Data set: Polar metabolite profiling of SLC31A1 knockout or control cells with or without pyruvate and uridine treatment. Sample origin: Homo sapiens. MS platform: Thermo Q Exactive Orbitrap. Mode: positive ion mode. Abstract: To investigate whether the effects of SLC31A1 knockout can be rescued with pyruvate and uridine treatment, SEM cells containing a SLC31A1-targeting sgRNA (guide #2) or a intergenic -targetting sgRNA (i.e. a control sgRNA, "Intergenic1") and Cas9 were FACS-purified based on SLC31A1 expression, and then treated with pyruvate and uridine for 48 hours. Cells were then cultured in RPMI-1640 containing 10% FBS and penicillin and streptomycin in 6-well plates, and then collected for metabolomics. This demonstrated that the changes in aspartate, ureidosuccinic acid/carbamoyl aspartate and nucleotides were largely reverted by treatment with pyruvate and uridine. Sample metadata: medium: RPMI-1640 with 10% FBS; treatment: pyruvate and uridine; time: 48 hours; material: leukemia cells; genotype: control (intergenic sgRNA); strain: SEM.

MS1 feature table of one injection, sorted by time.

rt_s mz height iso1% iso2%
1090 202.180 5.6e4 - -
1092 816.780 1.7e5 - -
1092 714.734 9.3e4 - -
1092 780.705 7.8e4 - -
1092 758.723 5.5e4 - -
1093 542.857 4.0e5 - -
1093 396.872 3.8e5 - -
1093 564.836 3.4e5 - -
1093 180.964 2.9e5 - -
1093 670.800 2.8e5 - -
1093 546.803 2.8e5 - -
1093 648.817 2.8e5 - -
1093 732.798 2.2e5 - -
1093 608.776 1.7e5 - -
1093 714.762 1.6e5 - -
1093 922.746 1.5e5 - -
1093 838.757 1.5e5 - -
1093 900.762 1.3e5 - -
1093 436.839 1.2e5 - -
1093 776.759 1.1e5 - -
1093 112.112 8.0e4 - -
1093 147.168 7.6e4 - -
1093 820.728 6.4e4 - -
1093 312.906 6.1e4 - -
1093 693.808 5.9e4 - -
1093 155.045 5.2e4 - -
1093 88.112 3.6e4 - -
1095 524.820 3.5e5 - -
1095 586.819 2.8e5 - -
1095 630.780 2.6e5 - -
1095 692.778 2.3e5 - -
1095 330.875 2.2e5 - -
1095 608.801 2.2e5 - -
1095 652.763 1.9e5 - -
1095 674.740 1.9e5 - -
1095 754.776 1.7e5 - -
1095 398.844 1.3e5 - -
1095 798.742 1.2e5 - -
1095 736.744 1.0e5 - -
1095 374.891 9.9e4 - -
1095 860.740 6.6e4 - -
1095 642.808 4.7e4 - -
1095 113.071 4.0e4 - -
1095 520.784 3.6e4 - -
1096 228.909 3.8e5 - -
1096 144.921 2.7e5 - -
1096 626.835 1.2e5 - -
1096 155.081 6.9e4 - -
1096 206.943 6.4e4 - -
1096 315.173 5.8e4 - -
1096 190.050 5.8e4 - -
1096 916.735 5.5e4 - -
1096 374.865 4.4e4 - -
1096 445.976 3.6e4 - -
1098 584.756 2.4e5 - -
1098 602.793 1.3e5 - -
1098 144.881 1.2e5 - -
1098 730.737 1.2e5 - -
1098 646.755 1.0e5 - -
1098 336.871 7.9e4 - -
1098 226.910 7.1e4 - -
1098 832.754 7.0e4 - -
1098 752.713 6.4e4 - -
1098 482.855 6.0e4 - -
1098 239.149 5.6e4 - -
1098 938.719 5.4e4 - -
1098 270.900 4.4e4 - -
1099 518.786 2.8e5 - -
1099 558.828 1.9e5 - -
1099 686.769 1.4e5 - -
1099 540.795 1.3e5 - -
1099 562.773 1.3e5 - -
1099 748.767 1.1e5 - -
1099 668.738 1.1e5 - -
1099 290.910 1.1e5 - -
1099 708.754 1.1e5 - -
1099 414.819 1.1e5 - -
1099 624.746 8.7e4 - -
1099 854.731 8.5e4 - -
1099 75.055 6.5e4 - -
1099 346.849 6.1e4 - -
1099 332.894 5.6e4 - -
1099 836.696 5.5e4 - -
1099 149.071 4.9e4 - -
1099 420.853 4.1e4 - -
1101 456.811 2.4e5 - -
1101 80.954 2.2e5 - -
1101 144.932 2.0e5 - -
1101 518.811 1.7e5 - -
1101 664.792 1.5e5 - -
1101 580.810 1.4e5 - -
1101 624.771 1.3e5 - -
1101 144.975 9.8e4 - -
1101 690.715 9.0e4 - -
1101 770.750 7.8e4 - -
1101 327.007 7.4e4 - -
1101 724.728 6.4e4 - -
1101 786.726 6.0e4 - -
1101 706.690 6.0e4 - -
1101 640.720 5.6e4 - -
1101 137.071 5.5e4 - -
1101 746.711 5.2e4 - -
1101 188.092 4.9e4 - -
1101 932.711 4.8e4 - -
1101 814.718 4.4e4 - -
1101 452.320 4.2e4 - -
1101 371.314 3.8e4 - -
1101 116.071 3.4e4 - -
1101 514.802 3.1e4 - -
1101 582.809 3.0e4 - -
1101 144.909 2.9e4 - -
1102 144.922 2.7e5 - -
1102 496.830 2.6e5 - -
1102 434.828 2.5e5 - -
1102 534.760 1.5e5 - -
1102 144.973 1.1e5 - -
1102 144.935 9.8e4 - -
1102 496.765 6.9e4 - -
1102 160.907 6.7e4 - -
1102 768.689 6.6e4 - -
1102 452.814 4.6e4 - -
1102 414.845 4.5e4 - -
1102 536.758 4.4e4 - -
1102 808.709 4.2e4 - -
1102 186.924 4.1e4 - -
1102 330.863 4.1e4 - -
1102 498.828 3.9e4 - -
1104 600.730 1.6e5 - -
1104 240.886 1.2e5 - -
1104 284.875 1.2e5 - -
1104 450.803 1.2e5 - -
1104 680.762 1.1e5 - -
1104 144.882 1.1e5 - -
1104 534.785 9.6e4 - -
1104 578.748 8.8e4 - -
1104 640.746 8.7e4 - -
1104 662.729 8.6e4 - -
1104 718.718 6.7e4 - -
1104 306.882 5.4e4 - -
1104 160.955 4.9e4 - -
1104 474.847 4.8e4 - -
1104 160.847 4.7e4 - -
1104 368.818 4.2e4 - -
1104 722.664 4.1e4 - -
1104 230.140 3.9e4 - -
1104 84.044 3.7e4 - -
1104 250.051 3.4e4 - -
1104 246.881 3.2e4 - -
1104 324.855 3.1e4 - -
1104 290.268 3.0e4 - -
1104 130.086 2.9e4 - -
1105 428.794 3.7e5 - -
1105 494.767 2.9e5 - -
1105 328.865 2.6e5 - -
1105 144.923 1.9e5 - -
1105 324.829 1.9e5 - -
1105 574.802 1.3e5 - -
1105 444.769 1.2e5 - -
1105 390.800 1.2e5 - -
1105 702.744 1.1e5 - -
1105 164.897 8.4e4 - -
1105 352.844 8.1e4 - -
1105 684.707 7.4e4 - -
1105 480.791 7.1e4 - -
1105 202.918 6.4e4 - -
1105 550.760 5.2e4 - -
1105 590.776 5.1e4 - -
1105 122.945 5.1e4 - -
1105 700.681 4.5e4 - -
1105 864.697 4.0e4 - -
1105 742.763 4.0e4 - -
1105 656.694 3.3e4 - -
1105 178.035 3.3e4 - -
1105 430.819 3.2e4 - -
1105 474.783 3.0e4 - -
1105 536.784 2.9e4 - -
1105 817.727 2.7e4 - -
1107 216.868 3.5e5 - -
1107 366.820 2.1e5 - -
1107 412.846 1.7e5 - -
1107 338.804 1.7e5 - -
1107 244.883 1.7e5 - -
1107 512.804 1.5e5 - -
1107 428.819 1.3e5 - -
1107 344.838 1.2e5 - -
1107 160.896 9.1e4 - -
1107 618.763 8.6e4 - -
1107 144.982 8.4e4 - -
1107 430.792 6.9e4 - -
1107 156.945 5.6e4 - -
1107 634.737 5.2e4 - -
1107 886.681 5.2e4 - -
1107 138.919 4.7e4 - -
1107 740.702 4.5e4 - -
1107 390.865 4.3e4 - -
1107 658.782 4.2e4 - -
1107 460.742 4.1e4 - -
1107 446.767 4.0e4 - -
1107 602.729 3.9e4 - -
1107 512.739 3.7e4 - -
1107 614.753 2.9e4 - -
1107 767.745 2.7e4 - -
1108 298.812 1.9e5 - -
1108 472.785 1.3e5 - -
1108 404.776 1.3e5 - -
1108 260.857 9.1e4 - -
1108 556.765 8.8e4 - -
1108 300.810 5.8e4 - -
1108 141.066 5.6e4 - -
1108 528.778 5.6e4 - -
1108 594.722 4.5e4 - -
1108 262.855 4.1e4 - -
1108 279.092 4.0e4 - -
1108 79.990 4.0e4 - -
1108 526.715 3.9e4 - -
1108 322.857 3.4e4 - -
1108 784.663 3.3e4 - -
1108 576.800 3.2e4 - -
1108 346.837 3.2e4 - -
1108 247.166 2.9e4 - -
1108 245.233 2.7e4 - -
1110 96.928 2.0e5 - -
1110 510.741 1.3e5 - -
1110 382.794 7.0e4 - -
1110 175.090 6.1e4 - -
1110 488.759 6.1e4 - -
1110 399.249 6.1e4 - -
1110 612.755 5.9e4 - -
1110 678.699 5.2e4 - -
1110 802.700 5.0e4 - -
1110 406.774 4.9e4 - -
1110 222.917 4.1e4 - -
1110 572.739 3.9e4 - -
1110 682.761 3.1e4 - -
1110 632.675 2.9e4 - -
1112 596.785 9.0e4 - -
1112 196.938 8.6e4 - -
1112 218.866 7.3e4 - -
1112 616.700 7.3e4 - -
1112 329.004 7.0e4 - -
1112 550.735 6.5e4 - -
1112 466.776 5.7e4 - -
1112 178.123 5.5e4 - -
1112 696.735 5.0e4 - -
1112 393.289 4.4e4 - -
1112 186.196 4.4e4 - -
1112 340.803 4.3e4 - -
1112 656.720 4.2e4 - -
1112 163.075 3.7e4 - -
1112 444.794 3.5e4 - -
1112 734.693 3.3e4 - -
1112 818.675 2.8e4 - -
1112 110.060 2.8e4 - -
1112 180.871 2.7e4 - -
1112 323.834 2.7e4 - -
1113 150.026 3.5e4 - -
1113 128.034 2.7e4 - -
1115 115.050 3.2e4 - -
1115 172.116 2.7e4 - -
1115 149.060 2.7e4 - -
1118 128.071 3.2e4 - -
1118 250.988 2.9e4 - -
1118 116.107 2.9e4 - -
1118 280.136 2.7e4 - -
1121 159.149 6.5e4 - -
1121 313.143 3.8e4 - -
1121 228.232 3.7e4 - -
1121 142.123 2.7e4 - -
1122 184.074 2.9e4 - -
1124 415.008 2.8e4 - -
1125 194.118 8.9e4 - -
1127 128.915 4.6e4 - -
1127 736.746 4.3e4 - -
1127 155.107 2.7e4 - -
1128 88.076 3.1e5 - -
1128 191.128 1.0e5 - -
1128 151.096 5.6e4 - -
1128 159.186 3.1e4 - -
1130 526.883 8.1e4 - -
1130 171.138 6.5e4 - -
1132 160.016 3.0e4 - -
1133 632.843 5.4e4 - -
1133 138.055 3.6e4 - -
1133 800.805 3.0e4 - -
1133 206.067 3.0e4 - -
1135 446.845 2.8e5 6 -
1135 486.864 8.7e4 - -
1135 714.762 6.4e4 - -
1135 654.826 5.5e4 - -
1135 592.827 5.1e4 - -
1135 922.746 4.5e4 - -
1135 782.770 4.1e4 - -
1135 738.807 3.6e4 - -
1135 816.781 3.5e4 - -
1135 944.722 3.4e4 - -
1135 146.980 3.1e4 - -
1135 420.866 3.0e4 - -
1135 139.087 2.8e4 - -
1136 570.844 6.8e4 - -
1136 548.866 5.3e4 - -
1136 698.787 4.2e4 - -
1136 341.884 3.1e4 - -
1136 206.943 3.1e4 - -
1136 434.333 2.9e4 - -
1136 709.784 2.8e4 - -
1138 424.863 1.5e5 - -
1138 486.838 1.5e5 - -
1138 530.830 6.1e4 - -
1138 674.741 5.6e4 - -
1138 838.758 5.4e4 - -
1138 754.776 4.6e4 - -
1138 614.806 4.5e4 - -
1138 716.824 4.3e4 - -
1138 900.763 3.6e4 - -
1138 165.067 3.0e4 - -
1139 552.811 1.3e5 - -
1139 508.846 6.3e4 - -
1139 608.775 5.8e4 - -
1139 658.771 5.5e4 - -
1139 592.801 4.9e4 - -
1139 676.804 4.5e4 - -
1139 804.755 4.1e4 - -
1139 136.021 4.1e4 - -
1139 798.743 3.9e4 - -
1139 820.729 3.5e4 - -
1139 720.772 3.5e4 - -
1139 906.770 2.9e4 - -
1139 776.760 2.7e4 - -
1141 636.790 5.3e4 - -
1141 159.113 2.8e4 - -
1142 286.928 4.8e4 - -
1144 123.055 1.3e5 - -
1144 358.879 3.2e4 - -
1144 217.107 2.8e4 - -
1144 464.842 2.7e4 - -
1146 185.165 2.9e4 - -
1152 147.055 3.1e4 - -
1153 398.871 2.8e4 - -
1155 163.133 4.4e4 - -
1155 190.107 4.0e4 - -
1160 294.226 2.7e4 - -
1161 185.092 1.3e5 - -
1161 165.113 2.8e4 - -
1161 240.931 2.8e4 - -
1163 480.817 3.3e4 - -
1163 152.070 2.7e4 - -
1166 282.839 6.3e4 - -
1166 174.076 3.1e4 - -
1167 242.910 4.9e4 - -
1167 208.154 3.5e4 - -
1167 129.066 3.2e4 - -
1169 202.918 5.9e4 - -
1169 374.853 3.0e4 - -
1169 404.823 2.8e4 - -
1171 218.949 8.3e4 - -
1171 308.881 4.7e4 - -
1171 158.081 3.0e4 - -
1171 234.922 2.7e4 - -
1174 244.190 8.9e4 - -
1175 130.050 1.1e5 - -
1175 168.085 3.4e4 - -
1177 172.133 9.2e4 - -
1178 195.123 9.3e4 - -
1178 322.878 3.0e4 - -
1180 239.139 1.7e5 - -
1182 118.086 3.0e5 - -
1182 143.154 7.6e4 - -
1183 213.098 4.1e4 - -
1183 172.116 2.8e4 - -
1185 194.085 3.1e4 - -
1185 162.076 2.8e4 - -
1186 400.855 3.1e4 - -
1188 166.064 5.4e4 - -
1188 139.050 4.5e4 - -
1188 394.846 2.7e4 - -
1189 312.899 6.0e4 - -
1189 300.896 3.5e4 - -
1189 136.039 2.7e4 - -
1191 118.086 3.1e5 7 -
1191 152.047 1.5e5 - -
1191 154.044 5.7e4 - -
1191 215.027 3.8e4 - -
1191 125.038 3.7e4 - -
1191 164.930 3.3e4 - -
1191 460.821 2.7e4 - -
1192 161.050 2.9e5 - -
1192 143.040 2.7e5 - -
1192 179.061 1.5e5 - -
1192 226.180 1.1e5 - -
1192 138.091 4.1e4 - -
1192 151.086 3.2e4 - -
1194 296.925 1.5e5 - -
1194 119.040 7.7e4 - -
1194 219.983 4.2e4 - -
1194 257.038 3.8e4 - -
1196 221.017 7.8e4 - -
1196 362.897 6.4e4 - -
1196 226.936 6.2e4 - -
1196 237.993 5.2e4 - -
1196 309.226 2.9e4 - -
1197 137.050 7.8e4 - -
1197 280.983 3.2e4 - -
1197 293.988 3.0e4 - -
1199 180.044 9.1e4 - -
1199 351.936 8.4e4 - -
1199 378.899 4.1e4 - -
1199 241.154 3.9e4 - -
1199 120.023 2.9e4 - -
1199 375.902 2.7e4 - -
